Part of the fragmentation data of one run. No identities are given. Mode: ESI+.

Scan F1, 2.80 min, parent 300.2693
97.029 37
105.071 44
109.118 36
121.098 36
123.084 42
140.144 100
149.048 52
169.099 37
172.078 38
177.045 46
180.986 56
193.101 38
197.107 36
197.966 38
220.105 41
221.106 60
229.080 41
244.129 37
262.119 37
262.161 38
263.242 39
263.734 65
267.069 45
275.253 64
281.239 38
298.068 60
298.135 39
298.181 58

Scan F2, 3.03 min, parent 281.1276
103.976 75
105.071 100
108.991 65
123.114 84
145.054 76
159.080 67
161.095 76
167.104 68
168.951 76
177.083 75
179.104 73
180.984 63
193.088 70
201.135 67
202.127 73
203.143 92
205.049 70
211.110 76
217.157 70
223.083 78
233.114 78
239.093 70
245.132 65
248.060 84
263.131 76
272.030 83
279.109 84
279.154 71

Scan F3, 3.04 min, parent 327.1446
103.083 39
109.101 54
121.072 35
135.080 39
145.100 39
147.113 52
149.128 45
151.986 37
159.108 38
169.119 35
171.098 100
177.093 33
187.113 33
195.140 33
201.130 39
212.040 33
223.175 40
251.105 55
265.177 37
278.938 33
285.282 35
289.174 50
291.195 71
296.118 42
309.168 39
309.205 48
325.104 38
325.225 50

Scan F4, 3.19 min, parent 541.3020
108.093 50
139.076 43
159.140 41
161.057 43
182.035 45
184.009 42
200.103 46
251.176 61
257.113 84
261.147 44
275.141 45
277.076 50
291.118 43
293.152 41
294.172 43
332.084 50
349.192 41
350.213 58
405.379 43
416.255 45
433.284 100
437.697 46
447.348 48
465.290 41
477.324 77
479.252 42
480.979 42
539.290 44

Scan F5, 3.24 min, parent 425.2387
157.994 25
163.108 30
165.095 30
189.093 29
201.092 25
210.156 26
215.108 31
229.098 25
235.130 61
237.106 27
242.102 30
243.110 41
247.095 33
255.090 27
277.178 36
279.160 42
292.141 27
294.179 38
308.193 28
323.187 30
326.173 37
349.206 55
361.164 28
379.210 100
380.207 34
391.131 26
407.229 46
423.160 44

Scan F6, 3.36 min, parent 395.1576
77.067 22
80.893 21
103.016 27
123.080 22
137.062 21
137.099 22
147.077 23
149.094 22
153.079 26
177.167 23
179.142 44
202.132 23
207.106 22
216.101 22
221.131 22
235.129 24
265.792 22
268.075 24
319.243 22
345.143 23
345.173 28
359.223 32
365.369 22
366.135 22
375.221 23
377.166 22
393.173 44
393.215 100

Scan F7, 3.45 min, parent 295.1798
99.081 15
133.063 13
142.121 13
143.068 14
143.124 13
160.132 37
163.112 21
179.138 21
180.146 16
181.120 24
192.148 15
231.145 13
235.969 14
237.117 16
238.126 15
247.161 13
259.205 22
263.160 51
264.160 15
269.066 13
275.201 19
276.112 15
277.175 100
277.214 46
278.181 21
293.177 20
293.209 67
293.244 44

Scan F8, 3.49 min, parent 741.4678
318.239 18
382.238 100
383.241 25
384.238 6

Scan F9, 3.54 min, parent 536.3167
109.062 9
130.079 9
151.113 8
162.144 9
165.092 9
179.101 8
180.136 9
183.016 8
189.123 15
201.165 10
222.120 9
224.112 10
246.156 15
251.163 8
274.136 17
274.187 8
293.220 9
335.188 14
348.211 24
387.218 12
388.247 9
389.177 9
397.157 9
461.301 100
462.305 44
463.307 14
494.672 9
533.305 10

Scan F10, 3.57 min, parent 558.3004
246.147 7
365.218 7
409.209 9
456.242 7
484.240 100
485.243 25
486.247 7

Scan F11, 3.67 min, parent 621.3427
119.007 5
159.001 13
160.010 5
185.021 5
190.801 6
211.156 5
219.064 5
232.118 5
239.142 8
247.133 6
268.180 5
271.163 6
285.151 5
293.165 7
315.151 16
317.162 5
325.117 5
329.199 5
331.163 5
333.164 100
333.200 18
334.169 9
334.199 9
431.238 5
465.728 5
476.776 5
619.276 5
619.419 5

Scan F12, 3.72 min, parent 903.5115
140.984 22
154.995 5
158.994 7
166.967 5
188.023 5
205.091 6
211.101 11
226.116 5
233.120 12
251.132 6
256.953 5
264.130 5
277.107 17
278.112 7
279.125 5
282.107 7
295.120 21
296.121 5
313.143 6
325.159 5
327.143 6
333.162 6
345.158 5
417.225 7
615.340 100
616.345 19
617.339 11
622.364 5

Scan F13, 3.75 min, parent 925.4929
155.001 11
180.977 34
188.981 31
190.993 12
206.994 25
222.004 11
223.142 12
251.040 11
305.132 14
311.180 23
314.079 11
336.052 11
349.129 28
349.208 12
355.149 19
360.157 11
365.130 12
414.202 11
423.121 14
431.076 11
454.130 15
512.228 11
637.324 65
638.338 21
639.340 13
643.335 34
922.009 100
923.016 22

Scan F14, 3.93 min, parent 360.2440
80.870 21
91.055 23
107.048 25
109.066 23
121.066 22
122.112 23
123.119 21
137.060 100
138.093 22
154.084 77
157.073 25
175.109 21
222.171 27
227.123 22
236.199 30
240.198 24
249.140 21
251.081 25
279.196 22
292.709 22
297.142 23
321.233 23
336.136 24
342.243 49
343.242 21
357.212 30
358.190 30
358.238 27

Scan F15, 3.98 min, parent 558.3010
160.070 13
164.103 12
180.061 18
192.060 15
219.105 12
287.176 39
288.181 17
303.163 18
314.148 12
320.166 16
330.178 37
332.187 15
333.193 17
345.201 89
346.204 16
377.196 14
388.186 20
389.194 35
390.193 24
399.222 14
409.203 16
414.228 13
416.216 15
433.219 15
484.238 25
485.245 13
502.253 100
503.258 36

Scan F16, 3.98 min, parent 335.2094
91.054 54
121.107 62
151.113 48
154.088 44
155.907 66
168.093 41
173.131 52
175.156 50
179.007 46
181.101 40
182.104 89
183.065 50
184.116 45
189.127 49
199.099 49
208.127 62
211.141 44
213.043 49
215.175 50
222.141 54
242.198 45
255.167 100
259.175 48
270.060 53
289.188 48
293.206 46
299.210 48
333.189 79

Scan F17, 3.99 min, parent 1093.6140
136.071 8
161.054 10
175.094 14
192.059 8
249.145 9
276.132 12
317.144 8
317.191 8
345.201 41
353.169 8
378.202 12
385.081 8
388.188 12
389.185 33
399.234 8
414.238 8
502.248 39
504.262 8
545.309 8
557.911 14
558.062 9
558.316 100
559.313 28
560.314 16
561.309 13
579.129 9
929.460 9
969.798 9

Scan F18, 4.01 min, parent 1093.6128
146.048 5
175.091 4
181.069 6
222.132 4
273.153 5
275.157 5
284.133 5
345.210 15
346.206 4
389.180 4
390.196 5
391.202 5
406.196 4
414.227 4
457.259 5
484.239 8
488.916 4
502.250 16
503.258 6
555.348 4
557.545 4
558.313 100
558.402 4
559.318 27
560.320 4

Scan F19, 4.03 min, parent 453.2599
129.070 59
150.024 73
170.000 60
174.078 60
179.087 62
189.002 52
196.055 58
202.138 51
206.099 79
223.198 59
249.076 68
259.162 60
289.144 55
293.107 59
294.100 68
307.179 62
310.190 64
332.667 100
333.158 51
334.165 51
345.188 56
364.844 51
385.987 59
412.223 51
413.287 53
424.928 67
436.257 55
451.212 60

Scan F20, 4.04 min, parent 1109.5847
152.047 23
154.049 8
185.131 9
206.096 7
238.117 8
279.116 7
303.147 11
319.147 8
351.212 8
361.176 17
363.158 8
383.224 7
391.143 7
393.171 8
405.165 9
406.175 10
409.420 7
414.194 8
432.197 7
454.265 7
472.228 11
476.202 8
518.219 14
574.288 100
575.288 58
575.389 8
576.288 33
577.290 17

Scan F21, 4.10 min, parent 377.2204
126.096 48
135.081 49
165.120 47
174.977 49
179.143 64
227.018 45
246.113 53
246.135 47
255.961 46
258.948 94
261.143 48
275.130 53
285.157 45
293.172 46
294.175 46
307.123 47
311.153 63
316.160 51
318.894 54
319.228 50
321.177 52
328.141 53
328.957 51
332.232 51
334.663 52
336.892 47
339.333 57
375.214 100

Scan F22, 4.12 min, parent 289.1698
85.974 39
128.987 39
131.084 45
131.970 38
134.112 53
137.022 49
141.128 50
144.096 43
149.097 38
155.110 39
160.148 48
162.068 40
175.112 42
189.127 39
192.189 43
197.135 46
202.129 44
203.140 42
209.107 48
235.080 50
238.999 40
263.206 47
273.185 72
273.217 100
286.251 50
286.310 59
287.116 43
287.156 65

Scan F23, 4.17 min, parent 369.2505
98.031 24
112.120 22
113.023 28
119.089 25
121.065 23
147.120 23
167.083 28
196.094 22
215.905 29
217.094 24
225.067 23
253.179 30
254.181 63
258.157 26
265.192 23
269.169 45
283.187 68
288.170 23
289.177 46
291.157 43
293.207 25
295.188 100
296.193 24
331.036 22
341.238 26
351.250 26
357.149 23
366.217 24

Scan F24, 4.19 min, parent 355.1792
63.982 18
106.960 17
107.081 16
109.103 16
137.092 16
139.111 18
141.071 18
141.146 15
151.032 14
166.130 16
176.074 15
191.106 15
194.125 15
215.145 16
239.165 24
252.088 17
260.140 15
277.161 22
279.195 20
280.201 26
293.209 25
294.170 18
296.168 14
303.211 15
313.306 14
331.173 18
353.166 17
353.228 100

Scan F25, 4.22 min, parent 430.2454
136.924 8
148.073 19
162.090 20
172.115 9
201.074 27
233.063 9
234.065 14
242.061 9
260.198 37
261.202 8
273.205 8
274.210 30
275.797 10
286.867 9
304.221 14
365.227 13
366.238 37
367.243 16
382.145 9
382.176 10
382.235 31
383.238 14
395.318 8
397.261 100
398.258 38
399.237 13
406.067 9
413.251 14

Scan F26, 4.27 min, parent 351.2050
131.088 10
136.082 7
141.093 8
162.976 8
181.082 9
182.053 8
185.100 8
194.128 8
195.072 7
208.101 8
221.113 8
233.117 9
241.093 8
250.110 7
251.125 68
251.163 9
252.126 9
253.214 8
267.264 8
272.062 8
291.190 7
293.209 7
305.986 8
307.112 8
310.277 8
332.260 7
333.150 8
349.199 100

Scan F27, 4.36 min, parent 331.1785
60.040 29
120.914 23
122.103 29
148.078 29
169.010 24
170.096 31
175.151 28
177.129 26
214.912 23
229.061 23
232.263 23
237.216 24
245.159 24
246.149 27
253.092 28
253.179 100
254.181 69
254.213 23
263.920 23
271.098 25
287.218 24
289.161 23
290.886 24
293.218 36
299.079 24
313.183 25
313.236 29
313.285 24

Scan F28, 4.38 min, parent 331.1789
101.002 7
109.099 7
140.002 8
141.068 8
143.998 8
152.944 7
181.056 9
194.128 8
201.154 10
206.113 8
207.114 8
229.086 11
253.091 8
253.177 100
254.182 9
255.090 8
256.127 7
261.713 7
262.083 7
264.110 11
287.954 8
288.204 8
290.126 8
293.172 7
294.219 8
299.104 7
317.233 9
329.167 13

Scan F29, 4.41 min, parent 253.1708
95.086 57
110.103 56
111.116 55
127.075 55
134.100 51
137.097 59
141.123 59
151.109 55
155.083 68
162.938 52
171.120 68
173.131 57
175.148 100
178.890 56
179.146 67
182.120 53
195.910 64
201.072 72
212.041 51
217.192 67
219.090 51
220.104 65
220.766 51
222.153 53
223.210 51
235.213 64
251.131 57
251.159 75

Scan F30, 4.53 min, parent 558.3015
146.054 30
175.106 28
176.108 50
177.105 29
209.083 30
212.940 32
216.141 27
220.931 26
230.119 28
233.118 29
243.118 25
287.174 100
299.189 28
303.158 25
330.181 31
345.197 86
355.232 30
365.219 26
367.162 27
389.185 34
391.157 26
392.721 28
467.509 28
475.245 26
482.501 32
484.253 30
486.214 37
495.919 28

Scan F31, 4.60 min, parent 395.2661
102.995 4
181.108 4
193.163 5
195.068 4
203.049 4
211.033 4
230.892 5
231.074 4
234.183 4
236.984 5
263.230 5
267.171 5
270.955 5
276.944 4
281.154 5
288.926 5
292.142 6
297.154 5
298.033 6
316.197 5
317.206 14
339.196 7
342.167 5
357.226 5
375.172 5
393.216 17
393.305 5
395.272 100

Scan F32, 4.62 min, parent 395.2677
97.101 26
135.039 21
147.093 28
163.118 24
195.130 22
205.153 21
218.162 29
232.911 25
235.271 22
281.211 27
283.123 19
305.140 23
310.216 20
317.204 100
318.219 32
319.216 31
321.229 29
325.272 20
327.923 20
331.110 23
346.885 24
351.856 21
352.124 31
354.227 29
364.250 21
384.813 21
393.210 32
393.216 33

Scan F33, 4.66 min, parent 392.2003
81.941 55
97.099 68
149.130 58
153.086 64
176.005 76
209.146 67
221.944 74
234.100 58
255.193 56
257.114 74
257.191 73
262.120 55
278.211 68
306.243 53
307.149 59
313.985 55
315.203 65
317.205 61
334.130 71
338.217 58
342.237 62
344.875 53
373.816 58
378.363 100
390.330 53

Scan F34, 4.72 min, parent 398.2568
129.048 13
179.105 8
181.964 9
217.088 8
221.133 9
260.920 10
261.950 10
281.138 11
281.932 14
315.155 10
320.249 9
321.215 9
330.702 11
332.942 9
337.300 11
353.198 9
357.103 9
362.191 12
366.217 11
367.155 8
368.181 10
373.894 11
380.263 8
382.261 11
385.978 9
388.183 12
395.275 100
396.276 78

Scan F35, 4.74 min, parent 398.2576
110.065 19
175.016 19
183.112 17
185.133 24
189.080 21
198.161 20
240.972 19
250.157 18
259.049 18
262.114 24
262.914 20
277.167 19
287.285 24
296.918 23
299.196 19
307.268 17
319.163 25
321.211 21
321.898 17
332.942 17
344.192 22
345.216 19
356.181 20
359.914 17
360.892 19
387.752 17
395.275 100
396.286 49

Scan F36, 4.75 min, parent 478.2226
118.059 40
148.996 40
228.098 100
251.124 68
253.093 45
263.159 41
278.205 56
294.812 43
313.179 58
331.161 41
332.027 47
332.071 55
368.892 47
394.158 78
401.216 51
430.992 56
443.259 48
451.963 41
455.393 51
460.346 56
462.300 43
476.232 59

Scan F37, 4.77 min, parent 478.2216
123.119 67
163.113 73
177.975 78
185.049 77
192.213 95
203.112 95
261.734 83
279.192 75
292.932 81
304.077 69
339.178 67
344.262 67
345.923 75
355.183 78
360.885 70
365.147 70
381.183 67
394.732 69
416.732 100
422.113 72
428.197 67
432.969 91
443.226 67
446.265 67
453.289 70
460.282 86
475.194 77
476.178 70

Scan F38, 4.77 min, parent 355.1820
95.049 32
163.108 25
165.814 35
203.140 25
223.159 31
231.138 30
242.070 27
242.101 25
251.049 25
273.195 34
277.179 25
288.918 28
289.151 27
295.158 28
296.935 24
299.021 38
303.793 24
307.195 25
312.010 27
325.176 100
325.211 32
326.184 29
326.264 32
327.196 34
335.285 25
340.219 24
353.190 33

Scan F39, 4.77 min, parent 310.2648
91.057 7
109.086 8
115.004 8
136.047 8
139.108 7
144.132 7
149.016 9
151.071 9
163.151 7
170.112 8
172.082 8
177.124 7
179.143 8
183.916 7
193.119 7
222.167 16
223.140 10
224.087 8
229.956 7
247.203 8
248.899 8
263.218 9
275.199 16
286.095 7
293.209 100
294.211 26
295.224 8
301.024 8

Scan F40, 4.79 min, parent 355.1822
90.890 33
103.981 35
122.094 39
149.054 45
151.108 38
179.172 39
188.134 45
209.089 38
221.032 33
234.262 33
240.873 50
247.175 45
261.177 45
277.182 45
280.127 43
292.197 35
317.899 38
325.178 100
326.187 83
326.243 45
335.216 47

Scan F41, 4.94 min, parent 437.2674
158.961 73
175.148 73
177.129 82
181.050 76
242.935 73
295.161 80
310.917 90
324.161 100
350.159 96
357.162 71
363.187 71
369.262 98
396.184 96
396.989 73
399.216 78
434.197 59

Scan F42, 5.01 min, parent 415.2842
105.072 10
123.099 7
133.093 7
142.062 8
154.914 7
159.088 13
160.075 30
167.144 8
177.102 11
184.059 8
189.135 8
191.056 7
213.088 8
227.101 9
227.143 7
237.091 7
281.915 6
315.144 7
336.879 7
347.041 8
353.901 7
377.887 7
383.265 100
384.267 15
384.404 8
386.299 9
411.915 7
413.267 7

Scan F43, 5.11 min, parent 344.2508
95.086 16
103.060 23
109.103 16
112.075 16
119.049 14
121.064 100
121.093 14
122.067 17
130.990 23
138.089 45
146.057 15
147.120 16
150.128 18
156.048 20
164.068 28
168.136 14
177.116 16
189.160 31
203.063 17
205.088 16
258.182 16
259.931 16
289.214 19
299.038 14
305.276 14
311.273 18
327.200 17
342.238 15

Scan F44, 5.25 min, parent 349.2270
129.090 44
130.090 65
148.000 48
153.071 56
160.995 47
165.135 43
183.066 39
190.130 39
215.104 58
220.943 44
221.118 55
228.022 39
230.953 39
245.083 41
254.193 43
256.088 47
266.154 36
273.949 44
287.160 36
303.130 36
310.066 45
310.136 42
310.174 38
311.360 41
329.267 100
347.141 51
347.218 74

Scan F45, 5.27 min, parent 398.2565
131.045 12
147.141 9
185.127 8
186.995 8
267.156 9
271.146 8
293.174 10
295.158 8
295.274 9
298.883 8
309.117 8
313.168 8
317.187 9
318.172 11
319.222 29
320.226 33
336.693 12
339.144 8
351.169 9
352.140 9
359.121 9
361.229 13
362.228 10
362.694 10
364.181 9
364.222 8
367.158 8
396.251 100

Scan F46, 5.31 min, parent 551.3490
251.129 7
252.132 7
263.131 59
264.132 11
279.192 38
280.194 16
281.142 42
282.140 9
293.210 15
295.156 100
296.161 13
299.152 9
313.168 46
314.170 20

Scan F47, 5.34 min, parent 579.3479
131.990 10
179.988 9
209.000 10
247.169 12
275.205 9
279.194 56
280.195 31
289.104 10
301.173 100
302.176 13
304.132 9
319.137 19
319.225 33
320.141 10
320.226 61
321.128 34
321.168 12
321.235 24
322.136 16
322.271 15
323.219 10
326.152 10
333.149 10
440.184 10
514.289 12
547.372 9
562.326 18
577.334 9

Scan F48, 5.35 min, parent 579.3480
123.110 9
142.968 8
191.058 9
205.036 9
216.077 10
249.147 9
279.191 29
280.195 28
281.193 19
288.142 10
301.173 100
302.179 33
302.208 12
303.131 9
303.200 9
319.222 28
320.229 34
320.285 10
321.133 13
321.228 13
322.130 19
322.271 11
323.219 18
334.156 12
494.298 9
545.296 10
562.325 23
563.329 16

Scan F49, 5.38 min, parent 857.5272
301.175 100
302.178 22
579.354 17

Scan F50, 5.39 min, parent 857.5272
301.175 100
302.177 18
303.182 4
579.357 8

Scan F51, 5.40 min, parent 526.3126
107.085 36
143.106 42
155.139 42
161.130 66
164.083 45
166.165 36
183.118 40
190.089 36
203.181 36
207.175 95
211.108 100
225.183 66
225.219 37
245.118 51
253.215 58
267.038 39
271.238 38
301.175 39
329.157 36
341.145 37
356.225 62
395.293 38
399.741 38
407.302 43
451.294 56
451.337 43
454.225 40
487.230 37

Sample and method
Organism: Cyanobacteria
Acquired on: maXis
Preparation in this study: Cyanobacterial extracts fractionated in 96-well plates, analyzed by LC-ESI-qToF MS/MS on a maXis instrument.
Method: LC-ESI-qToF MS/MS, maXis
Data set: Cyanobacteria
